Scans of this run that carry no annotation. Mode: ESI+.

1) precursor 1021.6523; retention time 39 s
552.7819 25
677.7938 34
739.0159 32
767.7050 33
844.0195 29
943.9821 100
944.9816 41
945.0306 33
946.0018 42
946.9954 32

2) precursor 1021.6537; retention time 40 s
100.9975 36
101.0155 46
598.7432 25
669.5647 31
812.6194 33
815.5667 33
872.7601 31
943.9866 100
944.0702 34
944.9832 28

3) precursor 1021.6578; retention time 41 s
107.9643 48
520.4799 50
786.6472 44
791.6288 41
812.5630 52
816.5790 70
943.9918 100
944.9697 38
945.0195 38
946.0284 39

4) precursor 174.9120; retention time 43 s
103.0560 100
106.9965 16
114.1510 38
116.0128 41
116.9644 12
120.0038 64
120.9519 38
133.9804 61
140.9482 44
150.9436 29

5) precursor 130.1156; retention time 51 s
108.0181 59
112.9550 100

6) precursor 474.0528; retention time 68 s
113.0056 4
192.1275 30
239.0266 25
239.0591 100
300.9273 27
323.1001 16
324.1025 23
391.2703 26
397.1939 25
431.0380 14

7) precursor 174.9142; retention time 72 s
156.9635 100
158.9615 46
160.0988 35

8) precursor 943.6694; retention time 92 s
132.9874 96
248.9972 22
505.7746 52
556.1056 24
605.1998 98
704.7480 100
735.6773 39
759.7311 54

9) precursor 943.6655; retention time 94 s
158.9629 93
341.0924 100
410.7913 74
489.9651 88
523.9049 77
597.7215 77
630.7374 35
653.7667 56
653.9907 37
722.7725 35

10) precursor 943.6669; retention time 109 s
411.6584 14
483.7417 14
490.9428 14
621.7811 72
729.7278 56
729.8246 100
779.6231 58
829.7230 44
863.8335 97
938.6776 67

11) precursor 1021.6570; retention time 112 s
529.3582 30
535.7562 52
606.9385 42
943.0682 40
943.9934 100
944.5540 32
944.9565 36
945.0251 26
945.5575 20
949.5887 23

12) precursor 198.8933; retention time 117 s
104.9846 13
120.9368 12
121.9545 46
127.9588 37
138.9513 39
156.9712 52
174.9725 100
176.9685 51
183.1024 53
192.9868 40

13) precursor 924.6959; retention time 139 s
245.9317 4
321.9314 6
545.9625 5
565.9629 12
657.9798 6
677.9874 9
789.9879 11
922.0064 100
922.8006 5
923.0149 22

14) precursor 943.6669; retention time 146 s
107.9643 61
115.0396 65
304.9146 65
358.8018 65
361.8999 48
424.4977 59
601.8984 70
638.2217 100
741.8322 54
940.9604 76

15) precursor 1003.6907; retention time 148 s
429.2217 43
548.7131 46
585.9113 47
742.5848 29
786.1159 50
887.9473 35
890.6003 33
922.0981 36
943.9920 100
944.9561 39

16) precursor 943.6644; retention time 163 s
481.8656 81
510.2413 79
523.2119 100
533.7672 43
598.6746 64
654.7278 81
655.5225 71
698.1467 48
728.6906 71
745.2071 67

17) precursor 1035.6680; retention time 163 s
162.9419 29
246.7937 5
427.9405 14
558.8532 10
746.6476 16
829.7574 20
829.9523 18
843.9900 8
943.9975 100
945.0061 29

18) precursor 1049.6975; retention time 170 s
126.0297 100
129.0528 41
134.0034 29
187.0633 42
705.9566 30
814.5944 36
873.6475 36
882.0742 36
921.9836 29
961.6030 25

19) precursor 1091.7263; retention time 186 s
171.0612 22
171.0990 84
172.1014 100
428.1672 24
569.8463 26
634.8120 29
909.2890 38
925.7894 19
934.9135 21
1013.9805 22

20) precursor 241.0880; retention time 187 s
99.9025 48
130.0632 100
154.0660 61
155.0723 49
156.0758 47
166.0742 54
168.1015 46
182.0898 46
208.1081 54
224.1471 48

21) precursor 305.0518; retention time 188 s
148.0771 73
154.9509 83
172.8543 35
208.9014 65
213.9134 100
236.9575 77
297.9452 61

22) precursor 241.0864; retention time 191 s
130.0667 100
131.0641 52
144.0913 31
165.0782 32
168.0887 32
169.0854 39
182.0966 37
195.1078 38
224.1439 87
225.1479 31

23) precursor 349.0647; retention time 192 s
97.9920 85
142.1530 83
152.9407 96
165.0370 94
201.1021 77
217.0803 56
229.1430 90
287.0261 100
321.9566 60
338.2713 81

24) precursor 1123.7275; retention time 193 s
174.0913 100
175.0933 32
192.0449 15
198.1775 19
203.1188 42
482.8800 19
745.7509 18
752.8169 26
983.2825 20
1024.0249 15

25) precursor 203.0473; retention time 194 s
117.0699 33
124.9728 32
130.0646 98
131.0755 45
132.0797 56
133.0768 29
158.0555 30
159.0708 40
173.0897 30
174.0928 100

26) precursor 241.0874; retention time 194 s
144.0759 86
156.0803 61
168.0715 87
180.0789 75
182.0996 100
183.0921 52
204.0963 56
208.1280 53
217.9079 52
224.1425 87

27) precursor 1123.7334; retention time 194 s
174.0916 100
203.1201 61
204.1192 33
208.1366 21
740.1248 17
753.1550 15
757.2734 15
767.6161 15
890.3808 15
967.5618 17

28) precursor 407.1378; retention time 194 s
121.0329 45
125.0708 29
174.1345 42
214.0092 30
217.1316 100
288.8868 24
300.2958 17
333.2420 35
349.1297 19
370.3958 50

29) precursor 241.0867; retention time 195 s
124.9930 30
132.0775 30
144.0823 30
156.0811 27
170.1034 33
180.0805 52
182.0965 28
196.1084 28
209.1238 28
224.1398 100

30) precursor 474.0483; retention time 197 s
126.1350 40
135.0841 52
180.8927 52
194.0417 64
200.1270 47
209.9845 69
239.0578 100
252.9889 44
323.1031 82
416.1984 45

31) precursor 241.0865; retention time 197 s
101.9580 67
117.0701 46
132.9437 48
144.0810 100
155.0774 74
170.0997 54
182.1207 49
193.0864 43
209.1259 43
224.1451 74

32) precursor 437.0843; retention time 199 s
151.0697 86
192.1333 100
283.0780 27
288.1806 55
291.9941 46
319.3337 91
329.0195 54
377.2148 45
435.0975 29

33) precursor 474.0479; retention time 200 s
197.9704 30
235.0618 27
239.0516 100
256.0782 47
293.8540 55
294.1304 35
323.1148 63
333.9330 48
350.8802 56
390.1574 67

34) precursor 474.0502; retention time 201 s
105.0660 67
203.9174 70
215.0587 71
239.0559 100
241.2721 65
314.8538 62
323.1188 67
324.1135 65
368.8731 65
471.1933 71

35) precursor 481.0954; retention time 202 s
149.0328 100
160.2022 69
177.9094 80
197.9814 93
201.9497 78
232.9639 63
253.9581 94
279.1040 85
336.8999 78
418.7760 89

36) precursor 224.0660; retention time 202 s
103.9429 60
120.9559 61
130.0088 47
130.0632 49
154.9830 100
157.0863 54
180.0807 49
181.0905 49
182.0829 49
221.9338 57

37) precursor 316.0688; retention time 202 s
124.0313 22
160.0861 100
160.1619 19
161.0934 21
179.9621 24
185.9843 24
224.1495 26
266.9464 20
271.1184 18
298.1546 22

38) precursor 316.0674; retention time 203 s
105.0343 28
118.0540 23
119.0639 26
123.0215 26
124.0270 30
133.0702 29
136.9409 35
146.1507 42
160.0866 100
184.9382 29

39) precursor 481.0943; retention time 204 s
128.9557 96
137.9921 9
188.0611 100
216.2718 100
231.0269 81
278.9011 87
280.8755 38
359.2545 58
378.3870 81

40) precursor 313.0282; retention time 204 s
97.0310 43
108.9759 42
123.0254 71
124.0292 33
160.0880 100
181.9890 43
214.9100 41
231.1056 38
239.9817 37
296.9052 38

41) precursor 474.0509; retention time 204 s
121.0659 48
122.9742 34
135.0789 39
226.1762 46
239.0547 100
305.1059 40
323.1073 37
323.1408 33
341.2393 38
390.1575 48

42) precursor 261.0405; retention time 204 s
134.1119 63
148.0262 100
156.9268 70
161.9072 49
162.9269 60
168.9205 42
177.0478 84
236.9391 32

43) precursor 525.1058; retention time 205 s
215.9909 92
258.9559 100
299.9204 56
304.9738 94
312.1652 82
319.0812 60
352.3996 80
365.0075 72
417.9824 56
500.9870 86

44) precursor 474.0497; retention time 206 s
135.0007 49
135.0794 39
170.9338 42
178.0211 53
237.1045 37
239.0560 100
323.1098 40
324.1137 42
333.9113 40
409.0745 45

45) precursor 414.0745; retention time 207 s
130.0678 43
132.0806 100
133.0330 29
185.9409 26
221.8597 29
231.9322 23
255.1426 25
266.9302 41
335.1086 30
335.2836 26

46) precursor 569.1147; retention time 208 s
143.9406 100
157.0837 86
284.0361 77
312.3301 96
313.1960 72
333.1657 68
361.8124 95
402.9622 77
460.8280 68
472.1980 72

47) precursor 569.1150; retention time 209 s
129.1026 80
238.0522 68
306.8463 81
310.8722 100
315.8645 76
326.9431 81
420.7535 65
434.8605 74
452.9579 67
556.8508 83

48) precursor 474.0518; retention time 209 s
204.9018 32
239.0636 60
273.9933 32
315.8822 35
320.9537 32
323.1105 100
324.1117 34
344.2234 34
350.3953 41
365.9926 37

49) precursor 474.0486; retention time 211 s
160.0764 41
185.0600 38
191.8907 39
211.0586 42
217.0746 35
239.0509 87
248.1121 42
323.1150 100
390.1536 42
437.2383 39

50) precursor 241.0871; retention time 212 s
116.9301 39
129.0713 59
130.0665 66
156.0843 47
167.0738 55
168.0793 96
180.0834 80
194.0981 95
196.0123 36
224.1423 100

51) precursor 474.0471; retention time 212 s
135.0841 43
146.9338 40
239.0554 43
276.0467 73
323.1123 45
324.1114 54
325.1072 38
360.8786 43
390.1701 100
391.1608 59

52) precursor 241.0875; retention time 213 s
128.0488 36
143.0764 41
144.0816 69
155.0773 41
167.0734 85
181.0903 79
182.0984 38
183.0942 41
195.1037 37
224.1440 100

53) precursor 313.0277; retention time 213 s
97.1016 30
117.0614 22
123.0247 100
130.0633 32
130.0815 29
133.0790 23
134.1096 29
160.0662 23
218.0257 34
262.9909 29

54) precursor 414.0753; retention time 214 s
105.0681 55
130.0652 48
132.0807 80
144.0673 49
217.0569 46
254.0978 49
255.1554 100
299.9789 47
337.0974 65
340.3097 47

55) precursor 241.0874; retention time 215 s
129.9227 38
144.0818 52
156.0753 58
180.0786 84
181.0902 77
182.0982 92
194.0979 48
209.1232 43
224.1423 100
224.9836 37

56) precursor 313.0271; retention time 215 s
95.0319 12
123.0222 100
130.0293 11
141.9539 13
153.9813 12
154.9336 9
234.9581 9
258.9304 11
264.9214 10
270.9713 16

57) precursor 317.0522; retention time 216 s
109.0674 13
120.9062 14
123.0272 20
132.0567 14
142.0512 15
144.0746 15
160.0875 100
161.0876 25
162.9753 14
224.1444 39

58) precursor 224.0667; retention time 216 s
129.0712 47
130.0692 73
154.0670 55
156.0891 58
168.0848 49
169.0846 100
179.0610 58
179.0876 52
180.0822 76
183.0997 48

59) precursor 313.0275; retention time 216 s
95.0261 23
123.0256 100
124.0221 22
133.9691 17
160.0740 22
209.0511 25
222.9553 13
228.9265 19
296.9466 22
302.0580 18

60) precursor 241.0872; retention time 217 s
130.0659 90
156.0827 42
167.0745 34
168.0821 76
180.0816 67
181.0882 48
182.0969 67
194.0951 62
222.1264 38
224.1419 100

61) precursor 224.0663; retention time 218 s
128.0667 56
130.0726 66
144.0774 59
155.0734 100
167.0734 92
180.0768 72
181.0852 89
182.0968 58
194.0880 59
208.1109 92

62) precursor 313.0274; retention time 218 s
123.0222 100
124.0306 19
160.0914 16
161.0826 15
161.9958 19
167.0400 13
226.0414 17
232.9366 14
234.9549 18
294.9535 12

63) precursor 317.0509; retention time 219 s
119.0590 8
132.1391 3
160.0871 100
160.1265 5
161.0892 11
168.0841 3
183.1181 3
198.0121 3
222.1335 4
224.1428 11

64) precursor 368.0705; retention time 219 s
107.8897 44
111.0318 42
121.0667 38
130.0684 100
132.0794 99
205.1354 50
207.1042 39
234.9790 44
251.9795 38
324.2458 40

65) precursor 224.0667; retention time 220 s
130.0643 100
144.0779 51
155.0703 46
156.0789 34
168.0799 72
180.0814 98
182.0980 60
183.1044 54
194.0945 52
196.1131 51

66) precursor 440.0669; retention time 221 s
107.9684 35
151.0742 100
181.0477 37
224.1378 34
225.1394 35
241.0867 35
246.1158 36
273.1097 36
273.1359 36
274.1272 54

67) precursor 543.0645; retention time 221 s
222.1256 40
239.1567 37
240.1607 16
294.9432 12
302.0694 13
303.0931 100
304.0921 24
305.0902 51
321.0998 14
332.1212 12

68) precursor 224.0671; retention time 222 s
130.0655 73
144.0803 30
156.0797 33
167.0736 53
168.0801 86
180.0811 100
181.0869 38
182.0966 63
194.0967 72
195.1037 36

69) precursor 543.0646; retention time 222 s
222.1267 80
239.1524 57
301.0661 16
303.0899 100
304.0938 16
305.0900 22
306.0938 17
321.1058 21
332.1256 17
368.9769 15

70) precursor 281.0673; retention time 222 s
103.0558 11
105.0698 30
111.0845 13
115.0543 18
117.0567 29
130.0647 24
132.0812 100
139.9172 11
190.9380 10
278.1008 12

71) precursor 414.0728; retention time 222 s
105.0697 68
106.0650 27
125.0243 30
130.0657 33
132.0796 100
215.0882 28
224.1298 33
240.0775 33
261.1225 31
272.1521 29

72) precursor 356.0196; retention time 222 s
118.0823 25
138.0238 26
148.0791 51
150.0869 26
191.1188 100
192.1114 29
224.1545 28
225.1449 25
252.0685 28
259.0074 32

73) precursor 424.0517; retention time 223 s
130.0648 17
144.0826 15
156.0791 20
182.1010 14
224.1429 100
239.0588 40
240.0600 16
305.1131 14
323.1138 53
340.1401 24

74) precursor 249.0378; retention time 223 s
108.0430 26
109.0522 28
110.0601 79
111.0635 27
133.0584 26
138.0901 100
148.0748 20
203.1198 24
217.0131 20
231.1149 21

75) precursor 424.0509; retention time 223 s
129.0711 13
130.0690 16
156.0778 14
182.0987 20
224.1441 100
225.1428 19
239.0544 60
323.1167 26
324.1131 13
340.1414 13

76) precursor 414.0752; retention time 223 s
130.0643 100
132.0813 81
133.0853 29
134.0643 29
137.0342 31
151.0812 24
189.0451 25
219.9875 34
224.1307 26
224.1515 39

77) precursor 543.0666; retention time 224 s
222.1279 74
233.7517 36
239.1551 55
301.2007 40
303.0902 96
305.0929 100
321.0956 63
324.1032 38
404.9952 48
448.8340 36

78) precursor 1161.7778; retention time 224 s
213.2042 27
219.8694 30
224.1436 69
225.1538 44
241.1676 100
242.0831 27
242.1729 27
593.7625 33
630.9924 29
985.8942 32

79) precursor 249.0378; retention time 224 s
110.0605 72
111.0569 18
138.0541 14
138.0923 100
139.0943 49
154.0158 23
158.9603 21
169.0136 19
178.9996 16
213.9104 14

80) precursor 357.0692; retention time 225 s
121.0405 85
136.0764 47
159.0581 72
176.0798 81
204.1107 68
212.0784 50
237.0892 45
246.1216 100
256.1086 76
273.1397 69

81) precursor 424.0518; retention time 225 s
123.0227 20
208.1052 32
224.1451 100
225.1557 20
226.9133 25
239.0504 81
240.0660 19
304.1158 22
305.0858 20
323.1147 57

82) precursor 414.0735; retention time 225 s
105.0697 20
132.0816 100
133.0836 11
134.0565 12
138.9864 15
149.1495 13
209.0883 13
294.2942 13
326.1413 12
326.8569 14

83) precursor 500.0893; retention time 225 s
109.9692 52
122.0577 56
131.1232 52
174.1223 93
213.1077 54
224.0828 51
254.1250 100
282.1305 57
285.0571 58
318.8786 52

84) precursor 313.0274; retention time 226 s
95.0304 7
111.0152 9
113.0438 9
120.9958 8
123.0248 100
133.0858 8
160.0762 13
179.0581 8
205.9260 8
242.9444 11

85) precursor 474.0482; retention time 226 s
207.1502 30
211.0578 24
239.0568 100
240.0606 36
241.0589 26
323.1141 59
340.1554 26
390.1546 54
437.0549 24
472.2581 24

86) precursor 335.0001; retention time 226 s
142.0723 65
157.8980 55
203.0657 100
218.1138 55
221.9220 55
224.1185 49
227.9050 9
251.0486 80

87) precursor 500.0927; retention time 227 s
136.0387 34
140.0890 33
170.0372 40
173.1160 39
174.1275 100
175.1356 56
185.1114 32
262.1362 34
324.2292 30
344.1707 59

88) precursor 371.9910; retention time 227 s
123.0258 36
148.0765 48
160.0728 54
174.0915 36
191.1182 100
216.9865 27
217.1331 29
233.0794 35
272.0729 23
326.0478 26

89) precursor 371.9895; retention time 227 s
123.0234 70
128.9106 23
137.0504 37
148.0760 25
162.0896 23
191.1159 100
216.1138 25
233.0773 27
234.0741 26
268.9176 23

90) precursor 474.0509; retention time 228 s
135.0808 21
211.0210 21
211.9066 19
212.0660 22
214.9947 19
239.0545 100
273.0292 22
284.1841 19
323.1143 73
324.1260 27

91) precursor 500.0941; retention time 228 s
160.0847 69
172.1355 34
174.0548 34
174.1280 95
254.1270 100
256.1101 43
283.1316 41
364.8554 36
372.1675 52
383.1795 35

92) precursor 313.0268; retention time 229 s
95.0297 10
97.9962 12
113.0417 13
122.9499 12
123.0244 100
124.0266 10
160.0789 29
174.0890 12
184.9978 11
188.9356 12

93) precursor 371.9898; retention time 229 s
114.1108 13
123.0288 15
142.9991 14
148.0774 29
149.0870 15
160.0762 13
174.0864 13
191.1175 100
192.1188 18
233.0735 16

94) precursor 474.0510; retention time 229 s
182.8869 27
239.0554 100
240.0595 38
241.0683 32
251.0485 20
251.0835 22
287.0162 21
323.1153 30
324.1116 24
390.1490 32

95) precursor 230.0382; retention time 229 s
101.0376 9
117.0593 10
120.0456 17
128.0505 18
129.0530 10
131.0617 12
146.0671 11
156.0458 10
174.0553 100
175.0592 16

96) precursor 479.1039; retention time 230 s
112.0790 81
121.0669 100
128.9603 17
134.0059 20
195.1494 19
211.1491 28
213.7650 18
300.8414 19
342.1739 18
348.2261 27

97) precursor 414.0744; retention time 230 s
103.0530 22
105.0688 28
106.0662 25
130.0648 53
132.0807 100
133.0849 22
134.0581 14
160.0880 18
241.0883 11
265.1253 15

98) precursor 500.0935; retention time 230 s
116.0514 38
130.0632 69
158.9652 39
160.0787 41
174.1283 100
211.0816 40
217.0832 40
254.1269 40
255.1337 44
264.1184 44

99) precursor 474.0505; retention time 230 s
108.9384 20
196.0452 20
239.0568 100
240.0596 43
322.9071 20
323.1111 96
324.1156 32
337.8906 20
390.1537 32
391.1524 28

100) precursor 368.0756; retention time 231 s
121.0660 74
123.0271 72
129.0574 37
137.9909 44
158.1067 41
172.0805 34
191.1184 100
197.0751 37
234.9213 40
259.1094 34

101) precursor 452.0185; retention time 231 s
96.0766 17
128.0509 21
131.8763 22
134.0657 16
135.0444 21
152.0755 19
158.9301 19
160.0863 100
233.0789 16
261.1992 19

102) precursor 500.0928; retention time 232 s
174.1283 100
175.1310 29
210.0880 19
238.0276 20
242.9256 18
254.1215 31
282.1244 53
283.1380 20
344.1693 23
372.1712 44

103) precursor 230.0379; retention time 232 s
120.0278 10
120.0481 13
128.9534 13
133.9620 11
134.9428 13
135.0769 9
156.0464 12
164.9705 13
174.0553 100
176.0640 10

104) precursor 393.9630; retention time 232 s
132.0751 47
149.0242 28
213.0961 100
238.0948 31
239.1003 29
268.0726 24
271.1183 25
291.0457 28
313.2137 35
353.0492 28

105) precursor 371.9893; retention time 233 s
123.0223 15
124.0307 5
148.0765 43
160.0744 4
162.0864 5
174.0912 9
191.1184 100
192.1202 6
216.1124 4
233.0745 16

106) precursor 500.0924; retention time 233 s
120.0809 24
174.1271 100
185.1059 24
211.0960 42
211.1191 30
236.7857 23
254.1276 57
277.1387 21
344.1739 22
372.1661 32

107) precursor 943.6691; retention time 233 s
217.0802 49
247.9206 61
334.9410 73
416.0759 62
459.0227 100
474.8791 52
494.1940 59
643.8802 59
661.8515 52
834.0745 51

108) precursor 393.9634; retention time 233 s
101.9096 28
106.9554 37
137.0223 30
156.8892 28
164.1918 28
167.1248 30
191.1138 28
213.0986 100
238.0963 83
247.9362 28

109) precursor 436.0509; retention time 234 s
124.0269 73
184.0378 70
184.9678 77
193.0640 89
253.1024 80
255.1175 71
278.0276 75
283.9021 71
296.0447 77
300.8825 100

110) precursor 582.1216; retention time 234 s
107.9622 72
133.0835 75
171.0664 73
173.0767 64
189.0448 64
217.0069 75
238.0953 100
342.2434 69
349.8926 66
380.2357 64

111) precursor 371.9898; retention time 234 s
123.0244 17
133.0535 6
148.0755 29
149.0765 6
160.0739 11
174.0925 8
191.1180 100
192.1197 12
216.1145 10
233.0731 18

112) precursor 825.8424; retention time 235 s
161.0877 81
238.0922 100
267.0049 92
353.2812 77
455.9025 74
456.0252 77
460.0553 70
515.0045 72
522.2519 100
823.0807 74

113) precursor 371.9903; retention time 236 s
123.0237 23
148.0758 38
149.0801 3
160.0751 7
161.0812 4
174.0909 10
191.1184 100
192.1193 14
233.0736 12
234.0799 3

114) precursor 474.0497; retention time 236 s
116.9257 9
135.0799 25
211.0627 17
239.0572 100
240.0608 28
305.1002 12
323.1125 64
324.1176 10
390.1543 26
456.2001 12

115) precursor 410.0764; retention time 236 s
106.0688 47
109.0984 50
111.0047 46
130.0701 59
131.0753 52
132.0807 75
168.0808 54
211.1308 61
241.0990 54
254.1265 100

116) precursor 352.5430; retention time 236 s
103.0572 16
105.0699 24
130.0637 33
131.0753 17
132.0814 100
133.0850 35
178.9596 15
263.1231 16
264.1166 15
331.2325 19

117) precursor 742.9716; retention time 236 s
177.1616 30
191.1179 100
213.1048 33
235.0799 33
323.1039 30
325.8752 30
339.8324 37
372.1151 34
373.1172 34
373.2437 30

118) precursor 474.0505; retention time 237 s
135.0797 23
184.0524 9
239.0568 100
240.0595 20
277.0664 10
323.1131 72
324.1181 18
325.1271 9
390.1553 36
391.1634 15

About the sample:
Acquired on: maXis
Run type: standard
Method: Bruker maXis qTOF, positive ESI, C18 reversed phase LC-MS/MS
Material: natural product library compound MLS001158092
Title: NIH Natural Products Library
